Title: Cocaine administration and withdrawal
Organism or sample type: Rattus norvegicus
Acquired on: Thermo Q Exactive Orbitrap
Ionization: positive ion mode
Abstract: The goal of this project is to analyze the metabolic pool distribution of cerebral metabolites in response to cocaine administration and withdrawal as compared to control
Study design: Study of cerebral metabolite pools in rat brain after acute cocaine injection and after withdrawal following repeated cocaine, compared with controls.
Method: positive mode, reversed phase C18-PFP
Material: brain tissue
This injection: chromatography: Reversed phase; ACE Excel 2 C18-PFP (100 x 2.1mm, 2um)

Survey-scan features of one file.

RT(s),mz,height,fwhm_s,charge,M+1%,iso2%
302,330.1,1.1e5,3,-,-,-
302,234.0,9.7e4,3,-,-,-
302,335.2,8.5e4,2,1,25,-
302,195.0,7.9e4,15,-,-,-
302,239.2,5.6e4,4,-,-,-
302,533.4,3.3e4,3,-,-,-
303,217.1,1.1e5,3,-,-,-
303,391.2,5.1e4,3,-,-,-
303,563.4,4.3e4,3,1,55,-
303,357.2,3.8e4,3,-,-,-
303,558.3,3.2e4,3,-,-,-
303,390.3,3.0e4,3,-,-,-
303,320.2,3.0e4,4,-,-,-
303,145.2,1.2e5,14,-,-,-
303,334.0,8.3e4,3,-,-,-
303,389.2,6.8e4,3,-,-,-
303,144.4,5.4e4,3,-,-,-
303,218.1,4.6e4,11,-,-,-
303,393.3,2.9e4,3,-,-,-
303,394.3,2.9e4,9,-,-,-
304,333.4,5.1e4,3,-,-,-
304,95.0,3.0e4,3,-,-,-
304,520.0,8.0e4,2,1,30,-
304,284.1,6.5e4,3,-,-,-
304,267.2,5.4e4,3,-,-,-
304,503.2,3.3e4,5,-,-,-
304,310.2,3.2e4,3,-,-,-
304,286.2,3.1e4,6,-,-,-
305,95.4,1.0e5,4,-,-,-
305,400.4,8.0e4,2,1,42,-
305,262.1,6.2e4,2,-,-,-
305,341.1,5.8e4,4,-,-,-
305,525.4,4.2e4,4,1,53,-
305,453.9,3.9e4,4,1,41,-
305,268.4,3.7e4,7,-,-,-
305,519.6,7.8e4,2,1,37,-
305,347.2,6.6e4,2,1,37,-
305,545.5,5.0e4,2,1,53,-
305,539.4,4.8e4,4,-,-,-
305,523.2,3.3e4,3,1,54,-
305,384.1,2.9e4,7,-,-,-
306,570.1,6.5e4,2,1,42,-
306,426.4,5.7e4,2,-,-,-
306,538.1,3.9e4,2,-,-,-
306,327.2,3.3e4,7,-,-,-
306,283.2,1.2e5,3,-,-,-
306,229.2,1.1e5,2,1,27,-
306,277.2,6.8e4,3,-,-,-
306,228.3,5.0e4,3,-,-,-
307,244.1,7.8e4,3,-,-,-
307,245.3,6.5e4,4,-,-,-
307,621.5,5.3e4,3,1,37,-
307,251.1,4.6e4,7,-,-,-
307,216.2,4.0e4,16,-,-,-
307,616.3,3.3e4,3,-,-,-
307,260.0,9.6e4,3,-,-,-
307,243.1,4.9e4,3,-,-,-
307,211.2,3.1e4,18,-,-,-
307,275.2,2.9e4,5,-,-,-
308,354.3,8.9e4,2,1,28,-
308,236.1,3.9e4,4,-,-,-
308,428.4,3.7e4,2,-,-,-
308,259.2,3.6e4,8,-,-,-
308,261.1,3.5e4,4,-,-,-
308,346.3,1.0e5,3,-,-,-
308,359.3,7.9e4,3,-,-,-
308,383.0,6.6e4,4,-,-,-
308,344.1,4.7e4,3,-,-,-
308,647.3,4.6e4,2,1,25,-
308,575.2,3.3e4,4,-,-,-
308,595.4,2.9e4,6,-,-,-
308,322.2,2.8e4,5,-,-,-
309,213.1,3.8e4,19,-,-,-
309,242.2,3.3e4,8,-,-,-
309,646.4,3.1e4,2,-,-,-
309,240.2,2.9e4,6,-,-,-
309,574.3,3.7e4,4,-,-,-
309,466.2,3.6e4,5,-,-,-
310,343.1,5.0e4,4,-,-,-
310,320.2,3.9e4,6,-,-,-
310,297.2,3.7e4,9,-,-,-
310,471.4,3.3e4,4,-,-,-
310,235.2,8.4e4,2,-,-,-
310,223.2,3.8e4,19,-,-,-
310,611.3,3.4e4,3,-,-,-
310,387.3,3.1e4,3,-,-,-
310,193.2,2.9e4,11,-,-,-
310,341.9,1.1e5,2,-,-,-
310,426.3,8.3e4,3,1,32,-
310,642.3,7.1e4,2,1,49,-
310,533.7,5.7e4,3,1,37,-
310,641.7,5.2e4,4,-,-,-
310,160.3,5.0e4,22,-,-,-
310,679.6,4.3e4,2,1,46,-
310,276.1,3.8e4,7,-,-,-
310,617.5,3.6e4,3,-,-,-
310,249.2,3.3e4,9,-,-,-
310,610.2,3.1e4,6,-,-,-
310,604.4,2.8e4,4,-,-,-
311,298.1,5.9e4,4,-,-,-
311,281.2,5.3e4,4,-,-,-
311,486.1,2.9e4,5,-,-,-
311,303.2,2.9e4,7,-,-,-
312,219.2,3.0e4,10,-,-,-
312,314.1,8.2e4,3,-,-,-
312,319.2,4.3e4,3,-,-,-
312,365.2,3.4e4,4,-,-,-
312,285.2,3.3e4,5,-,-,-
313,284.0,8.9e4,2,-,-,-
313,105.0,8.7e4,9,1,12,-
313,269.1,3.8e4,9,-,-,-
314,313.1,1.1e5,3,-,-,-
314,463.3,8.7e4,3,-,-,-
314,200.3,8.1e4,7,-,-,-
314,450.1,5.3e4,4,1,48,-
314,446.4,4.5e4,1,-,-,-
314,388.9,3.8e4,3,-,-,-
314,465.2,3.6e4,3,-,-,-
314,149.1,3.1e4,17,-,-,-
314,433.7,2.9e4,5,-,-,-
314,640.5,2.8e4,3,-,-,-
314,289.0,1.1e5,2,-,-,-
314,461.3,7.9e4,3,1,49,-
314,420.0,6.5e4,3,-,-,-
314,429.3,4.8e4,3,-,-,-
314,296.1,3.7e4,5,-,-,-
314,329.3,1.1e5,3,-,-,-
314,445.3,5.5e4,3,-,-,-
314,392.3,4.2e4,3,-,-,-
314,422.1,3.9e4,3,-,-,-
314,478.1,3.6e4,5,-,-,-
315,406.0,3.0e4,6,-,-,-
315,606.4,3.0e4,7,-,-,-
315,301.3,1.1e5,5,1,26,-
315,334.1,1.0e5,2,-,-,-
315,339.3,7.9e4,2,-,-,-
315,646.0,5.0e4,4,-,-,-
315,205.1,4.2e4,26,-,-,-
316,278.4,5.1e4,2,-,-,-
316,646.3,3.7e4,4,-,-,-
316,338.1,3.7e4,3,-,-,-
316,538.2,3.1e4,10,-,-,-
316,274.1,4.9e4,10,-,-,-
316,399.3,3.7e4,2,-,-,-
316,192.2,3.7e4,7,-,-,-
316,618.3,3.7e4,4,-,-,-
316,227.2,3.6e4,7,-,-,-
316,421.2,3.5e4,5,-,-,-
316,795.6,3.2e4,2,-,-,-
316,191.2,5.8e4,6,-,-,-
316,282.2,4.5e4,4,-,-,-
316,358.3,3.5e4,5,-,-,-
316,537.6,3.0e4,4,-,-,-
316,343.3,2.9e4,6,-,-,-
317,101.2,1.1e5,26,-,-,-
317,522.6,5.2e4,1,1,50,-
317,340.2,4.4e4,2,-,-,-
317,619.5,3.6e4,4,-,-,-
317,663.5,3.4e4,3,-,-,-
317,341.2,3.4e4,4,-,-,-
317,402.2,3.3e4,5,-,-,-
317,345.2,3.1e4,4,-,-,-
317,95.3,3.1e4,2,-,-,-
318,287.1,3.5e4,7,-,-,-
318,390.2,2.9e4,3,-,-,-
318,257.0,5.3e4,7,-,-,-
318,689.5,3.8e4,4,-,-,-
318,371.3,3.6e4,6,-,-,-
318,352.3,2.9e4,5,-,-,-
319,206.2,1.2e5,3,-,-,-
319,295.2,4.8e4,9,-,-,-
319,273.1,4.5e4,6,-,-,-
319,207.2,3.7e4,3,-,-,-
319,264.1,3.6e4,4,-,-,-
319,718.3,3.2e4,3,1,45,-
319,550.8,8.1e4,3,1,47,27
319,639.9,5.8e4,3,1,58,-
319,252.2,3.0e4,3,-,-,-
319,653.2,2.9e4,2,-,-,-
320,309.2,3.6e4,5,-,-,-
320,293.2,3.2e4,5,-,-,-
320,691.2,3.1e4,6,-,-,-
320,304.1,8.7e4,2,-,-,-
320,357.4,3.6e4,8,-,-,-
320,305.2,3.2e4,7,-,-,-
320,444.3,4.5e4,5,-,-,-
320,312.3,4.4e4,3,-,-,-
320,532.4,3.3e4,8,-,-,-
320,405.4,3.1e4,4,1,42,-
321,488.3,3.5e4,2,-,-,-
321,576.3,3.0e4,6,-,-,-
321,542.3,7.8e4,2,-,-,-
321,228.3,4.6e4,2,-,-,-
321,246.3,3.3e4,4,-,-,-
322,535.3,1.0e5,3,-,-,-
322,522.1,1.0e5,2,-,-,-
322,254.1,9.0e4,2,-,-,-
322,244.2,8.3e4,3,-,-,-
322,237.2,6.9e4,3,-,-,-
322,501.3,5.3e4,4,-,-,-
